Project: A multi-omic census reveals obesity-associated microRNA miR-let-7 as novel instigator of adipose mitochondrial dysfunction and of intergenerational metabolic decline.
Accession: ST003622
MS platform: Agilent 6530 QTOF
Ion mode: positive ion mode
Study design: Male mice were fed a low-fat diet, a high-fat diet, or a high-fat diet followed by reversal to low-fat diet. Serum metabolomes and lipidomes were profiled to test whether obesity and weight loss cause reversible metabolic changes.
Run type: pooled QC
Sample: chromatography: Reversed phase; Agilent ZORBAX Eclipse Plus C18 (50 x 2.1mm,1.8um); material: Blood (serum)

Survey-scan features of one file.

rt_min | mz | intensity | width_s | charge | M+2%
4.17 | 419.316 | 8.7e2 | 13 | - | -
4.17 | 159.967 | 8.0e2 | 4 | - | -
4.17 | 451.204 | 7.3e2 | 3 | - | -
4.17 | 114.066 | 2.5e3 | 6 | - | -
4.17 | 466.244 | 2.4e3 | 3 | - | -
4.17 | 559.093 | 1.9e3 | 3 | - | -
4.17 | 466.414 | 1.7e3 | 2 | - | -
4.17 | 465.193 | 1.6e3 | 2 | - | -
4.17 | 178.122 | 1.2e3 | 5 | - | -
4.17 | 559.896 | 9.7e2 | 3 | - | -
4.18 | 412.219 | 2.3e3 | 2 | - | -
4.18 | 429.244 | 1.9e3 | 2 | - | -
4.18 | 127.040 | 1.5e3 | 2 | - | -
4.18 | 466.079 | 1.1e3 | 2 | 2 | -
4.18 | 642.337 | 8.3e2 | 1 | - | -
4.18 | 142.960 | 7.2e2 | 5 | - | -
4.18 | 583.210 | 3.9e3 | 2 | - | -
4.18 | 577.201 | 3.6e3 | 3 | 1 | -
4.18 | 226.164 | 3.4e3 | 2 | - | -
4.18 | 434.200 | 3.1e3 | 2 | - | -
4.18 | 140.069 | 2.2e3 | 6 | - | -
4.18 | 559.695 | 1.3e3 | 1 | - | -
4.18 | 227.172 | 9.8e2 | 3 | - | -
4.18 | 108.962 | 7.2e2 | 10 | - | -
4.19 | 328.159 | 1.5e3 | 1 | - | -
4.19 | 83.050 | 1.3e3 | 2 | - | -
4.19 | 113.060 | 1.3e3 | 2 | - | -
4.19 | 166.088 | 1.3e3 | 2 | - | -
4.19 | 109.076 | 9.1e2 | 3 | - | -
4.19 | 120.081 | 8.2e2 | 2 | - | -
4.19 | 599.189 | 7.4e2 | 2 | - | -
4.19 | 310.979 | 1.8e3 | 2 | - | -
4.19 | 139.964 | 8.0e2 | 3 | - | -
4.20 | 143.105 | 1.3e3 | 2 | - | -
4.20 | 253.979 | 7.5e2 | 2 | - | -
4.20 | 285.997 | 7.1e2 | 2 | - | -
4.21 | 253.165 | 3.6e3 | 2 | - | -
4.21 | 274.112 | 3.2e3 | 3 | - | -
4.21 | 225.112 | 1.2e3 | 3 | - | -
4.21 | 218.971 | 9.2e2 | 2 | - | -
4.21 | 195.120 | 7.7e2 | 3 | - | -
4.21 | 472.781 | 2.8e3 | 2 | 2 | -
4.21 | 227.176 | 8.5e2 | 2 | - | -
4.21 | 248.151 | 7.9e2 | 1 | - | -
4.22 | 201.124 | 1.8e3 | 2 | - | -
4.22 | 367.158 | 1.4e3 | 2 | - | -
4.22 | 912.883 | 1.2e3 | 2 | - | -
4.22 | 174.059 | 1.2e3 | 2 | - | -
4.22 | 141.091 | 1.2e3 | 1 | - | -
4.22 | 130.048 | 1.1e3 | 2 | - | -
4.22 | 601.601 | 8.3e2 | 2 | - | -
4.22 | 284.111 | 2.9e3 | 2 | - | -
4.22 | 340.184 | 2.3e3 | 2 | - | -
4.22 | 553.235 | 1.9e3 | 3 | - | -
4.22 | 144.062 | 1.3e3 | 3 | - | -
4.22 | 224.124 | 7.1e2 | 4 | - | -
4.23 | 575.210 | 2.9e3 | 2 | 1 | -
4.23 | 972.439 | 2.1e3 | 2 | - | -
4.23 | 223.118 | 9.9e2 | 3 | - | -
4.23 | 437.203 | 9.8e2 | 2 | - | -
4.23 | 950.455 | 9.4e2 | 2 | 1 | -
4.23 | 89.061 | 7.9e2 | 3 | - | -
4.23 | 262.135 | 7.6e2 | 2 | - | -
4.23 | 839.837 | 2.9e3 | 3 | 2 | -
4.23 | 847.828 | 2.8e3 | 2 | 2 | -
4.23 | 560.233 | 2.5e3 | 3 | 3 | -
4.23 | 245.098 | 2.2e3 | 4 | - | -
4.23 | 424.672 | 2.2e3 | 3 | 2 | -
4.23 | 833.837 | 2.1e3 | 3 | - | -
4.23 | 555.570 | 2.1e3 | 2 | - | -
4.23 | 240.141 | 1.5e3 | 2 | - | -
4.23 | 420.426 | 1.5e3 | 2 | - | -
4.23 | 810.904 | 1.2e3 | 2 | - | -
4.23 | 843.345 | 1.1e3 | 3 | 2 | -
4.23 | 849.319 | 9.8e2 | 2 | - | -
4.23 | 116.072 | 8.4e2 | 3 | - | -
4.23 | 263.137 | 7.8e2 | 2 | - | -
4.24 | 662.305 | 3.0e3 | 2 | 2 | -
4.24 | 424.417 | 2.5e3 | 3 | 2 | -
4.24 | 879.442 | 2.0e3 | 2 | 1 | -
4.24 | 548.583 | 1.5e3 | 2 | - | -
4.24 | 834.249 | 1.2e3 | 3 | - | -
4.24 | 847.340 | 8.0e2 | 3 | - | -
4.24 | 718.323 | 1.6e3 | 2 | - | -
4.24 | 440.227 | 1.2e3 | 2 | - | -
4.24 | 421.174 | 7.5e2 | 3 | - | -
4.24 | 509.223 | 7.3e2 | 2 | - | -
4.25 | 156.101 | 2.9e3 | 3 | - | -
4.25 | 174.113 | 2.3e3 | 2 | - | -
4.25 | 196.095 | 1.8e3 | 2 | - | -
4.25 | 656.319 | 1.6e3 | 2 | - | -
4.25 | 748.156 | 1.5e3 | 4 | - | -
4.25 | 998.199 | 8.4e2 | 3 | - | -
4.25 | 790.270 | 8.0e2 | 3 | - | -
4.25 | 420.677 | 7.6e2 | 3 | - | -
4.25 | 549.172 | 6.8e2 | 2 | - | -
4.26 | 748.398 | 2.9e3 | 3 | 2 | -
4.26 | 748.146 | 2.1e3 | 2 | 2 | -
4.26 | 621.228 | 1.9e3 | 2 | 1 | -
4.26 | 599.121 | 1.7e3 | 3 | - | -
4.26 | 656.325 | 1.7e3 | 3 | - | -
4.26 | 997.527 | 1.7e3 | 2 | 1 | -
4.26 | 837.730 | 1.5e3 | 3 | - | -
4.26 | 840.234 | 1.3e3 | 2 | - | -
4.26 | 486.579 | 1.3e3 | 2 | 3 | -
4.26 | 740.861 | 1.1e3 | 2 | 2 | -
4.26 | 566.553 | 1.1e3 | 2 | - | -
4.26 | 834.747 | 9.6e2 | 2 | - | -
4.26 | 849.217 | 9.5e2 | 3 | 2 | -
4.26 | 569.289 | 1.5e3 | 2 | - | -
4.26 | 598.926 | 1.3e3 | 2 | - | -
4.26 | 997.866 | 1.2e3 | 3 | - | -
4.26 | 749.387 | 1.2e3 | 1 | - | -
4.26 | 473.267 | 1.1e3 | 2 | - | -
4.26 | 147.075 | 7.4e2 | 2 | - | -
4.27 | 342.180 | 3.2e3 | 2 | - | -
4.27 | 735.776 | 1.8e3 | 2 | 2 | -
4.27 | 76.040 | 2.0e3 | 2 | - | -
4.27 | 311.169 | 1.9e3 | 2 | - | -
4.27 | 550.327 | 9.6e2 | 2 | - | -
4.28 | 347.132 | 3.2e3 | 2 | - | -
4.28 | 284.147 | 2.0e3 | 2 | - | -
4.28 | 262.164 | 1.6e3 | 2 | - | -
4.28 | 597.783 | 1.5e3 | 2 | - | -
4.28 | 685.854 | 1.5e3 | 2 | 2 | -
4.28 | 621.243 | 1.2e3 | 3 | - | -
4.28 | 781.830 | 9.9e2 | 2 | - | -
4.28 | 90.008 | 7.8e2 | 5 | - | -
4.28 | 838.445 | 3.9e3 | 2 | 1 | -
4.28 | 312.166 | 2.4e3 | 1 | - | -
4.28 | 97.969 | 1.3e3 | 26 | - | -
4.28 | 245.186 | 8.3e2 | 2 | - | -
4.28 | 614.281 | 7.4e2 | 3 | - | -
4.29 | 118.086 | 3.8e3 | 45 | - | -
4.29 | 619.234 | 2.4e3 | 2 | - | -
4.29 | 420.225 | 2.3e3 | 2 | - | -
4.29 | 597.259 | 1.2e3 | 2 | - | -
4.29 | 145.048 | 9.7e2 | 2 | - | -
4.29 | 860.423 | 7.6e2 | 2 | - | -
4.29 | 762.283 | 7.1e2 | 2 | 2 | -
4.29 | 448.274 | 7.0e2 | 4 | - | -
4.29 | 144.080 | 3.4e3 | 2 | - | -
4.29 | 595.825 | 9.5e2 | 2 | - | -
4.29 | 800.756 | 9.3e2 | 2 | - | -
4.30 | 442.222 | 6.9e2 | 2 | - | -
4.30 | 186.072 | 6.8e2 | 2 | - | -
4.30 | 325.146 | 3.8e3 | 2 | - | -
4.30 | 652.797 | 3.1e3 | 2 | 2 | -
4.30 | 81.521 | 2.6e3 | 21 | - | -
4.30 | 665.254 | 1.7e3 | 2 | - | -
4.30 | 671.261 | 8.5e2 | 2 | - | -
4.30 | 341.113 | 7.4e2 | 2 | - | -
4.30 | 399.160 | 7.3e2 | 2 | - | -
4.31 | 273.084 | 1.3e3 | 2 | - | -
4.31 | 136.052 | 1.1e3 | 2 | - | -
4.31 | 360.215 | 9.6e2 | 2 | - | -
4.31 | 257.099 | 9.4e2 | 3 | - | -
4.31 | 325.643 | 9.3e2 | 2 | - | -
4.32 | 245.136 | 1.1e3 | 2 | - | -
4.32 | 201.111 | 1.4e3 | 2 | - | -
4.32 | 167.014 | 1.2e3 | 9 | - | -
4.32 | 838.228 | 6.9e2 | 1 | - | -
4.33 | 182.985 | 3.7e3 | 31 | - | -
4.33 | 219.043 | 2.4e3 | 2 | - | -
4.33 | 802.620 | 1.8e3 | 3 | - | -
4.33 | 179.127 | 1.7e3 | 2 | - | -
4.33 | 453.233 | 3.6e3 | 2 | - | -
4.33 | 669.025 | 2.0e3 | 3 | 2 | -
4.33 | 802.423 | 1.6e3 | 3 | - | -
4.33 | 668.860 | 1.5e3 | 3 | 3 | -
4.33 | 1002.784 | 1.3e3 | 2 | - | -
4.33 | 1003.025 | 1.1e3 | 3 | 2 | -
4.33 | 136.055 | 1.0e3 | 4 | - | -
4.33 | 172.957 | 9.9e2 | 8 | - | -
4.33 | 98.984 | 9.5e2 | 25 | - | -
4.33 | 668.691 | 9.1e2 | 2 | - | -
4.33 | 340.171 | 8.5e2 | 2 | - | -
4.33 | 329.149 | 8.4e2 | 1 | - | -
4.33 | 224.127 | 7.7e2 | 9 | - | -
4.34 | 802.823 | 1.4e3 | 4 | - | -
4.34 | 375.156 | 1.1e3 | 2 | - | -
4.34 | 641.286 | 1.0e3 | 2 | - | -
4.34 | 263.080 | 8.1e2 | 2 | - | -
4.34 | 243.122 | 1.3e3 | 2 | - | -
4.34 | 110.010 | 1.0e3 | 6 | - | -
4.34 | 190.108 | 1.0e3 | 2 | - | -
4.34 | 311.154 | 7.1e2 | 5 | - | -
4.35 | 276.065 | 3.8e3 | 2 | - | -
4.35 | 179.991 | 1.4e3 | 10 | - | -
4.35 | 100.157 | 7.9e2 | 8 | - | -
4.35 | 90.010 | 7.8e2 | 7 | - | -
4.35 | 445.146 | 7.7e2 | 2 | - | -
4.35 | 245.186 | 3.9e3 | 2 | - | -
4.35 | 158.962 | 2.4e3 | 23 | - | -
4.35 | 259.115 | 1.4e3 | 2 | - | -
4.35 | 84.960 | 7.9e2 | 6 | - | -
4.35 | 195.125 | 6.9e2 | 3 | - | -
4.36 | 344.679 | 3.0e3 | 2 | 2 | -
4.36 | 125.060 | 1.2e3 | 4 | - | -
4.36 | 304.181 | 1.0e3 | 3 | - | -
